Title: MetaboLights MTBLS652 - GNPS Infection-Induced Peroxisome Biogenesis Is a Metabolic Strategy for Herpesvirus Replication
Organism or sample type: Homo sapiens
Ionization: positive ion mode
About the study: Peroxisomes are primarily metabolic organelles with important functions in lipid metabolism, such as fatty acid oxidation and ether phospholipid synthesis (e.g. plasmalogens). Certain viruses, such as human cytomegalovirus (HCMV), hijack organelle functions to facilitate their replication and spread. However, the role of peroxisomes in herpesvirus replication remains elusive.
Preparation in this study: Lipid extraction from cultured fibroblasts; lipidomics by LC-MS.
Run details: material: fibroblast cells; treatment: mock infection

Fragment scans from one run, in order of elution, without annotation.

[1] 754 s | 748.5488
abundant, above 20% of base peak: m/z 432.7137 652.8198 666.7972 696.4973 698.6170 701.8726 717.2555 720.4851 730.3586
less abundant, 5-20%: m/z 361.7854

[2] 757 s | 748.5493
abundant, above 20% of base peak: m/z 354.9800 562.1794 652.3299 652.8444 666.8042 698.6450 729.7141 730.2682 730.9323 732.0926

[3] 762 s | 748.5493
abundant, above 20% of base peak: m/z 357.0874 428.9676 652.7819 666.5862 675.0338 698.0737 698.7161 709.9415 729.8021 730.3613

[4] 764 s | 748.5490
abundant, above 20% of base peak: m/z 638.9459 652.8232 666.7920 689.6250 698.4504 710.1444 730.1113 730.6235
less abundant, 5-20%: m/z 698.9942 711.5689

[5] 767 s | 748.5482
abundant, above 20% of base peak: m/z 432.7106 490.6797 612.0043 638.7491 652.8268 666.6025 692.0690 698.2274 698.7835 730.2855

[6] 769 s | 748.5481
abundant, above 20% of base peak: m/z 433.0546 652.6635 666.7048 698.6809 702.3010 730.2720
less abundant, 5-20%: m/z 623.1689 629.0084 653.2018 701.7855

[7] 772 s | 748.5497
abundant, above 20% of base peak: m/z 652.5832 698.4629 730.0701 730.6731
less abundant, 5-20%: m/z 221.0639 281.1444 492.9369 626.9206 712.2366 731.2657

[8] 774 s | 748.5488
abundant, above 20% of base peak: m/z 652.6229 666.6069 698.2671 729.8010 730.3158
less abundant, 5-20%: m/z 295.7285 653.1844 698.8419 714.5862 731.0847

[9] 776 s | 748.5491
abundant, above 20% of base peak: m/z 428.4627 446.7617 652.9013 666.7466 670.9333 698.6419 702.1289 712.2322 729.9760 730.6689

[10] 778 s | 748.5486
abundant, above 20% of base peak: m/z 652.6837 666.8593 698.3574 698.8820 729.8762 730.4598
less abundant, 5-20%: m/z 492.4564 702.3387 714.2430 729.1567

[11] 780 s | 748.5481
abundant, above 20% of base peak: m/z 356.3540 474.9079 562.2488 568.1776 652.7166 666.7366 697.6921 698.3230 698.8461 730.0189

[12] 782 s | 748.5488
abundant, above 20% of base peak: m/z 430.8739 568.3635 618.9662 652.7615 666.6435 698.5674 701.8466 730.0964
less abundant, 5-20%: m/z 705.2574 730.9215

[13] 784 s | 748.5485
abundant, above 20% of base peak: m/z 598.5762 638.6027 652.7582 666.6625 698.6014 702.0027 702.9274 712.0645 730.1583 730.9027

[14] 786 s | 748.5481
abundant, above 20% of base peak: m/z 237.0840 652.7596 667.0337 698.5692 711.8715 730.1865 730.6876
less abundant, 5-20%: m/z 524.1246 638.8236 666.4130

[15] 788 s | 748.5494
abundant, above 20% of base peak: m/z 652.7390 666.7084 685.0132 698.5862 712.8365 729.9185
less abundant, 5-20%: m/z 612.4822 658.9762 701.9238 730.6096

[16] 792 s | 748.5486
abundant, above 20% of base peak: m/z 652.6529 666.4154 666.9547 698.0661 698.8538 729.8701 730.4102
less abundant, 5-20%: m/z 444.9112 701.4976 712.7479

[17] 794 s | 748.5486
abundant, above 20% of base peak: m/z 649.1181 652.7150 698.5346 730.2386
less abundant, 5-20%: m/z 492.9425 562.3052 568.0054 626.7816 666.6945 670.3691

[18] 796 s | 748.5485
abundant, above 20% of base peak: m/z 652.6378 666.7686 698.6611 730.2984
less abundant, 5-20%: m/z 430.7112 444.7904 490.5739 561.7953 702.2463 713.3207

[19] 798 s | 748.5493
abundant, above 20% of base peak: m/z 652.6611 666.7930 698.6090 729.9091 730.4228
less abundant, 5-20%: m/z 431.0790 697.9154 702.0406 712.0630 738.6697

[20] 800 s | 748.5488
abundant, above 20% of base peak: m/z 649.0262 652.6533 666.6929 698.2374 698.8763 730.3065
less abundant, 5-20%: m/z 594.6227 612.2842 684.8652 719.2242

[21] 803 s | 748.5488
abundant, above 20% of base peak: m/z 652.2841 652.8553 666.6485 698.4353 699.0150 701.9880 729.9041 730.4569
less abundant, 5-20%: m/z 638.6770 684.5307

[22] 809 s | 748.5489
abundant, above 20% of base peak: m/z 652.6753 666.5524 698.4971 729.9385 730.4666
less abundant, 5-20%: m/z 659.9886 689.0812 701.6102 702.9509 730.9989

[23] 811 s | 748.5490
abundant, above 20% of base peak: m/z 430.9365 651.9316 652.6364 666.7857 698.0184 698.5293 730.1240 730.6680
less abundant, 5-20%: m/z 431.8847 648.9407

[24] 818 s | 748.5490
abundant, above 20% of base peak: m/z 652.6735 698.5753 730.2555
less abundant, 5-20%: m/z 355.1256 613.0548 666.8634 678.3989 710.0704 716.2640 728.0272

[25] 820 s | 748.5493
abundant, above 20% of base peak: m/z 652.8249 666.7437 698.6391 730.1772
less abundant, 5-20%: m/z 340.2728 419.3625 430.9514 638.7452 710.1434 729.4222

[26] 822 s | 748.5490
abundant, above 20% of base peak: m/z 652.6930 698.0129 698.5957 730.1467
less abundant, 5-20%: m/z 602.8206 649.0739 666.8297
low abundance, below 5%: m/z 593.2045 611.5815 613.2984

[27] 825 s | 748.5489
abundant, above 20% of base peak: m/z 652.8809 666.7887 697.9841 698.7369 730.3080
less abundant, 5-20%: m/z 491.0913 612.9131 651.9028 714.2577 729.5721

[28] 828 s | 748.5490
abundant, above 20% of base peak: m/z 652.7302 698.5276 730.2112
less abundant, 5-20%: m/z 431.9121 536.1597 546.3337 666.6323 699.1072 712.0451 715.0605

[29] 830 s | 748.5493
abundant, above 20% of base peak: m/z 652.7065 666.8152 697.8682 698.6220 730.0590
less abundant, 5-20%: m/z 429.0116 580.3829 684.9776 701.8259 730.8923

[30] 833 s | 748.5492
abundant, above 20% of base peak: m/z 652.6236 698.4965 730.2963
less abundant, 5-20%: m/z 666.5888 667.0928 670.8113 699.0739 710.0110 729.4933
low abundance, below 5%: m/z 685.0436

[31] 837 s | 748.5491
abundant, above 20% of base peak: m/z 652.7924 666.8408 698.5341 730.1534
less abundant, 5-20%: m/z 518.5469 628.3587 653.5986 697.8430 701.9062 712.1628

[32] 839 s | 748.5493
abundant, above 20% of base peak: m/z 652.5934 666.8353 698.1718 698.7288 730.1290
less abundant, 5-20%: m/z 524.1976 608.3518 697.3809 710.2009 727.6621

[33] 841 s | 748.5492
abundant, above 20% of base peak: m/z 649.1856 652.7465 666.7943 698.2742 698.8685 730.2469
less abundant, 5-20%: m/z 652.1783 711.9986 729.4141 737.1205

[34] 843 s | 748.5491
abundant, above 20% of base peak: m/z 652.7744 666.6730 698.6012 730.0936
less abundant, 5-20%: m/z 685.1884 730.8653
low abundance, below 5%: m/z 578.8867 649.0336

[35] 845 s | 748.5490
abundant, above 20% of base peak: m/z 652.6754 698.5831 730.1713
less abundant, 5-20%: m/z 621.8195 630.9553 637.5586 649.2957 666.7592 697.9351 714.1788

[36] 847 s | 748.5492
abundant, above 20% of base peak: m/z 652.4093 652.9202 666.6933 698.6362 730.1597
less abundant, 5-20%: m/z 492.1505 640.5869 651.7336 697.8703 731.1306

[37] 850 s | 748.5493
abundant, above 20% of base peak: m/z 652.5692 698.3100 698.8911 730.2048
less abundant, 5-20%: m/z 433.0524 653.2338 666.8879 705.0267 705.8942 714.7171

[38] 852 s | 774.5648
abundant, above 20% of base peak: m/z 756.2841
less abundant, 5-20%: m/z 370.7772 711.0209 728.2299 755.7119
low abundance, below 5%: m/z 296.9394

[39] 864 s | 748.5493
abundant, above 20% of base peak: m/z 652.5090 653.1146 698.6102 730.2319
less abundant, 5-20%: m/z 512.1189 666.3784 666.9371 697.7498 701.6973 730.8586

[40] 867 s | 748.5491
abundant, above 20% of base peak: m/z 652.5378 698.5927 730.1880
less abundant, 5-20%: m/z 430.9449 653.0411 666.9730 729.5089
low abundance, below 5%: m/z 649.3082 685.1680 711.7728

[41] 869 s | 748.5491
abundant, above 20% of base peak: m/z 652.7366 698.3392 730.2398
less abundant, 5-20%: m/z 440.5079 492.2357 649.4017 666.6613 698.9358 701.3381 702.1069

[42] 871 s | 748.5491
abundant, above 20% of base peak: m/z 652.6245 698.4678 730.2094
less abundant, 5-20%: m/z 649.2149 666.6622 670.6624 699.0858 707.6224 715.8976 729.6795

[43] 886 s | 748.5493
abundant, above 20% of base peak: m/z 652.6449 698.5710 730.1633
less abundant, 5-20%: m/z 476.3089 504.0876 548.9841 649.3220 666.5598 697.9673 712.6638

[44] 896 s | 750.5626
abundant, above 20% of base peak: m/z 654.7939 668.5828 700.4957 732.3775
less abundant, 5-20%: m/z 584.1841 651.1340 699.6301 701.0293 703.9223 705.3635

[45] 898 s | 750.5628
abundant, above 20% of base peak: m/z 654.8615 700.6432 732.2809
less abundant, 5-20%: m/z 478.1630 609.0371 651.0503 668.5972 687.2147 703.8773 731.7659

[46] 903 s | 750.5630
abundant, above 20% of base peak: m/z 584.0858 654.7756 700.4661 701.1124 703.9689 731.9578 732.4753
less abundant, 5-20%: m/z 478.2555 562.0090 705.3565

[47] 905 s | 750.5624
abundant, above 20% of base peak: m/z 654.7507 700.5234 732.6414
less abundant, 5-20%: m/z 583.9980 653.9336 663.0740 668.8386 704.1230 711.7094 731.9424

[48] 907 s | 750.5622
abundant, above 20% of base peak: m/z 562.4916 584.0237 654.7194 700.2642 700.8433 703.6733 732.2171
less abundant, 5-20%: m/z 494.2611 705.7097 732.7292

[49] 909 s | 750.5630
abundant, above 20% of base peak: m/z 632.8061 654.6387 700.2399 700.8286 732.0766 732.6870
less abundant, 5-20%: m/z 419.0325 661.4592 703.9532 705.4387

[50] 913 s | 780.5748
abundant, above 20% of base peak: m/z 595.2347 639.0615 682.1496 684.3655 684.9946 721.2386 729.9938 762.1346 762.6981
less abundant, 5-20%: m/z 744.2424

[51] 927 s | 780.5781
abundant, above 20% of base peak: m/z 595.2246 684.6291 761.9504
less abundant, 5-20%: m/z 577.4601 638.5859 639.2984 647.1514 680.9495 681.9227 721.2186

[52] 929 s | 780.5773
abundant, above 20% of base peak: m/z 577.3405 595.2421 684.7062
less abundant, 5-20%: m/z 339.2321 639.0306 716.9006 730.5589 744.4297 762.0654 762.7803

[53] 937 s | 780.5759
abundant, above 20% of base peak: m/z 595.2321
less abundant, 5-20%: m/z 577.3666 684.6349 721.2961 762.0746
low abundance, below 5%: m/z 638.8875 681.6196 744.1802

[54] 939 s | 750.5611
abundant, above 20% of base peak: m/z 654.5290 686.8682 691.1768 700.7237 704.0203 732.1672
less abundant, 5-20%: m/z 565.3947 582.9500 584.1816 705.0705

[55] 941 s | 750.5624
abundant, above 20% of base peak: m/z 654.4364 691.1290 700.3327 700.8392 727.2354 732.4904
less abundant, 5-20%: m/z 512.3498 655.0596 705.8401 713.1760

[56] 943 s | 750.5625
abundant, above 20% of base peak: m/z 609.2212 654.4611 654.9755 700.5067 704.1914 732.2706
less abundant, 5-20%: m/z 414.6557 496.1502 698.7841 705.3959

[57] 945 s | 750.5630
abundant, above 20% of base peak: m/z 562.1223 654.7702 665.9998 669.1830 690.8162 700.3887 704.1840 705.0416 732.0101 732.5720

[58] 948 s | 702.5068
abundant, above 20% of base peak: m/z 428.9364 444.8322 652.5750 684.1693
less abundant, 5-20%: m/z 222.8222 370.6923 476.4273 502.7986 606.8827 666.6367

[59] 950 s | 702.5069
abundant, above 20% of base peak: m/z 428.9545 444.6709 606.7238 652.7357
less abundant, 5-20%: m/z 281.0527 355.0060 428.4238 448.2491 652.1163 665.9849

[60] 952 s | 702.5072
abundant, above 20% of base peak: m/z 428.9000 652.6559
less abundant, 5-20%: m/z 354.9645 358.1050 370.9366 445.1453 578.7397 606.9911 639.5798 666.2571

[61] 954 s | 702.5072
abundant, above 20% of base peak: m/z 428.7990 444.6828 606.7678 652.8423 684.2117
less abundant, 5-20%: m/z 222.7778 297.0468 370.8741 652.0870 665.5598

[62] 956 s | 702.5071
abundant, above 20% of base peak: m/z 444.7857 652.5641 666.3697
less abundant, 5-20%: m/z 223.1675 354.9798 370.8195 428.8216 684.5840 685.2143 690.0092

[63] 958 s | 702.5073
abundant, above 20% of base peak: m/z 428.8938 652.6651 684.5754
less abundant, 5-20%: m/z 296.8684 354.9679 370.8141 444.9056 606.7203 665.8223 666.4090

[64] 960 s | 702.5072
abundant, above 20% of base peak: m/z 428.8033 444.6986 606.4208 652.6770 666.1424 684.1548
less abundant, 5-20%: m/z 280.8738 370.9051 624.7010 684.8327

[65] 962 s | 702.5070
abundant, above 20% of base peak: m/z 428.8025 607.0100 652.6883 666.2079 684.5357
less abundant, 5-20%: m/z 370.8438 444.8563 494.1341 606.3035 690.0415

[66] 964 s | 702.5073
abundant, above 20% of base peak: m/z 444.8308 652.7157
less abundant, 5-20%: m/z 371.0539 428.9624 607.2128 622.6689 651.8433 683.6079 684.3289 685.0187

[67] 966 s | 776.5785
abundant, above 20% of base peak: m/z 370.7599 428.7617 444.8201 740.2065 758.0172
less abundant, 5-20%: m/z 280.9459 354.9224 518.6965 726.3564 758.5880

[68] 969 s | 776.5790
abundant, above 20% of base peak: m/z 281.0081 370.7587 428.9475 758.2005
less abundant, 5-20%: m/z 444.9311 504.2407 590.9849 725.9286 726.5601 740.4261

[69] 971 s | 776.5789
abundant, above 20% of base peak: m/z 740.2722 758.1941
less abundant, 5-20%: m/z 280.9444 354.8575 370.7453 428.9093 502.7046 504.2570 512.1632 726.7692

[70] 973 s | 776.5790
abundant, above 20% of base peak: m/z 758.1392
less abundant, 5-20%: m/z 281.0497 354.8463 428.9331 444.9285 502.7100 726.5732 739.9012 740.4877
low abundance, below 5%: m/z 518.7510

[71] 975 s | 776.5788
abundant, above 20% of base peak: m/z 740.3674 758.1835
less abundant, 5-20%: m/z 280.9026 354.9635 428.7996 444.7338 504.1952 512.2844 726.7417

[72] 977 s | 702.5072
abundant, above 20% of base peak: m/z 370.7692 428.8600 444.6827 606.8375 652.6953
less abundant, 5-20%: m/z 280.9424 355.0437 535.2236 683.9529 684.5342

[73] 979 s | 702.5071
abundant, above 20% of base peak: m/z 370.9480 428.7324 444.9334 652.4957 653.0845 666.2317
less abundant, 5-20%: m/z 444.3797 476.1409 683.2898 683.9859

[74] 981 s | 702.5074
abundant, above 20% of base peak: m/z 370.9543 428.8560 444.8104 652.6878 666.3051
less abundant, 5-20%: m/z 281.1285 466.1898 476.1876 494.2886 606.6131

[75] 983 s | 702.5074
abundant, above 20% of base peak: m/z 428.8741 444.7760 652.5568 683.9758
less abundant, 5-20%: m/z 223.0723 354.9359 370.9276 666.5244 683.4081 684.5851

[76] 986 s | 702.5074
abundant, above 20% of base peak: m/z 354.9917 428.9042 444.3373 444.8571 466.1341 606.7887 652.8062 666.5483 683.4642 684.3328

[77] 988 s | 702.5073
abundant, above 20% of base peak: m/z 354.7560 428.8006 444.8302 448.1944 476.3362 652.0338 652.8525 666.3028 683.5835 684.3811

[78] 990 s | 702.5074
abundant, above 20% of base peak: m/z 428.8531 444.8198 652.6278 666.3824 683.5444
less abundant, 5-20%: m/z 371.0012 448.1100 466.1883 476.3684 684.4098

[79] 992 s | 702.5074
abundant, above 20% of base peak: m/z 370.6606 428.6920 444.6505 448.1596 652.6127 666.2906 684.7786
less abundant, 5-20%: m/z 476.1494 494.2214 656.2186

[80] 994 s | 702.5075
abundant, above 20% of base peak: m/z 370.8439 428.8776 444.7771 448.1269 476.1489 652.6251 666.4313 683.2492 684.5649
less abundant, 5-20%: m/z 354.9740

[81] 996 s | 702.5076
abundant, above 20% of base peak: m/z 428.8582 444.8681 465.9756 476.0299 652.6987
less abundant, 5-20%: m/z 354.7208 606.9112 666.6638 683.5840 684.2716

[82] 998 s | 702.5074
abundant, above 20% of base peak: m/z 370.8562 428.9916 444.8504 448.2327 474.0999 494.2518 652.0967 652.8047 666.3890 684.7783

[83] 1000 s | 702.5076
abundant, above 20% of base peak: m/z 370.7559 428.7721 444.9409 476.1855 494.2280 652.6356 666.4109 683.9155 684.5809
less abundant, 5-20%: m/z 448.1139

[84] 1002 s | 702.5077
abundant, above 20% of base peak: m/z 340.9856 354.8462 428.7922 444.8469 466.0356 476.3015 494.2302 652.7235 666.3970 683.8194

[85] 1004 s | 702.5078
abundant, above 20% of base peak: m/z 370.9405 428.4590 428.9612 444.8706 476.2934 652.3123 652.9100 666.1047 666.6869 684.3549

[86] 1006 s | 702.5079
abundant, above 20% of base peak: m/z 266.9815 370.8648 428.8434 444.7836 450.2248 476.1596 578.7937 652.1954 652.8054 666.5807

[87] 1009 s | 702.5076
abundant, above 20% of base peak: m/z 354.9662 370.8116 428.8163 444.7914 450.3493 476.3107 652.6752 666.4360 683.3641 683.9330

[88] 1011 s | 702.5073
abundant, above 20% of base peak: m/z 354.9123 370.8694 428.7115 444.7753 462.5010 466.1782 652.5735 683.5023 684.5178
less abundant, 5-20%: m/z 448.3398

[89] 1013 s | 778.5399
abundant, above 20% of base peak: m/z 504.8414 524.1313 593.0096 679.1977 682.6999 728.2829 742.1423 742.7873 759.2830 759.9683

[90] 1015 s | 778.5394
abundant, above 20% of base peak: m/z 494.2366 524.3066 542.2036 593.2493 678.7606 679.2868 728.6230 742.2648 759.0226 760.2048

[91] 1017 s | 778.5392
abundant, above 20% of base peak: m/z 476.2735 494.0227 524.1064 636.8823 679.1128 682.2885 728.4933 742.5699 759.2360 760.0718

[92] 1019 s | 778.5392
abundant, above 20% of base peak: m/z 476.0771 494.2603 524.2477 542.2076 593.4058 679.0084 682.7477 728.7723 742.0842 742.7881

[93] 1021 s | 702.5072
abundant, above 20% of base peak: m/z 370.8682 428.9744 444.8320 448.2032 450.1616 466.2935 492.1641 652.5834 666.4975 684.5552

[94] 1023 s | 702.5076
abundant, above 20% of base peak: m/z 281.0479 428.8519 445.1414 450.1357 474.3066 476.2535 492.1580 652.6603 666.2272 683.4880

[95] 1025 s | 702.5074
abundant, above 20% of base peak: m/z 222.9653 370.8417 428.6783 444.7995 450.1776 474.2514 492.1384 652.5522 684.0007 684.7260

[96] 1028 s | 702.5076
abundant, above 20% of base peak: m/z 370.8970 428.8923 444.9247 450.2084 468.1484 474.1165 492.1352 652.3353 683.5070 684.4025

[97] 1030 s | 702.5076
abundant, above 20% of base peak: m/z 296.8940 354.9174 428.7814 450.2658 474.1064 492.0462 606.6334 652.6084 683.5081 684.4357

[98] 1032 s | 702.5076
abundant, above 20% of base peak: m/z 370.7817 429.0288 444.7482 450.2424 474.1592 492.1147 519.3221 652.8030 683.5063 684.4479

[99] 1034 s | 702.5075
abundant, above 20% of base peak: m/z 370.8254 428.6708 444.8690 450.1795 468.1758 474.2583 492.0681 652.6827 666.3251 683.5201

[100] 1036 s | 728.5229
abundant, above 20% of base peak: m/z 474.2700 476.2205 492.1591 494.2354 669.2107
less abundant, 5-20%: m/z 361.2163 428.9900 473.6764 545.2803 599.6898
